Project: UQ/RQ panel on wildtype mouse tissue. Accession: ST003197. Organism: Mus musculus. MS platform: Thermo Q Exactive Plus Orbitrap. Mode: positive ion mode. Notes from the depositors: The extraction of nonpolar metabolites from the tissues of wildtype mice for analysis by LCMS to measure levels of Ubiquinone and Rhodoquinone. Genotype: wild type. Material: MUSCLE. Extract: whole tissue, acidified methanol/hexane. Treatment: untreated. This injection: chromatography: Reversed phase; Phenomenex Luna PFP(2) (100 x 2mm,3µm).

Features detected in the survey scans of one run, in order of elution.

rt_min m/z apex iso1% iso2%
6.99 975.756 2.2e4 - -
7.00 906.758 5.0e4 - -
7.00 803.607 4.0e4 - -
7.00 759.577 3.9e4 - -
7.00 901.661 3.3e4 - -
7.00 659.530 3.1e4 - -
7.00 837.583 3.1e4 - -
7.00 864.617 2.7e4 - -
7.00 707.482 2.3e4 - -
7.00 890.784 2.1e4 - -
7.01 928.710 5.0e4 - -
7.01 950.682 3.9e4 - -
7.01 954.713 3.3e4 - -
7.01 786.590 2.8e4 - -
7.01 674.498 2.7e4 - -
7.01 661.440 2.6e4 - -
7.01 805.581 2.2e4 - -
7.01 974.759 2.1e4 - -
7.01 784.604 2.1e4 - -
7.02 902.682 3.2e4 - -
7.02 879.605 3.1e4 - -
7.02 847.631 2.9e4 - -
7.02 659.514 2.7e4 - -
7.02 781.606 2.5e4 - -
7.02 812.620 2.3e4 - -
7.02 745.538 2.1e4 - -
7.04 929.678 5.4e4 - -
7.04 757.572 4.8e4 - -
7.04 829.618 3.2e4 - -
7.04 856.639 3.1e4 - -
7.04 957.722 2.8e4 - -
7.04 880.621 2.6e4 - -
7.05 753.492 2.4e4 - -
7.05 827.577 2.3e4 - -
7.06 837.593 3.8e4 - -
7.06 638.614 3.1e4 - -
7.06 789.580 2.5e4 - -
7.06 795.616 2.3e4 - -
7.06 977.696 2.2e4 - -
7.07 899.722 5.4e4 - -
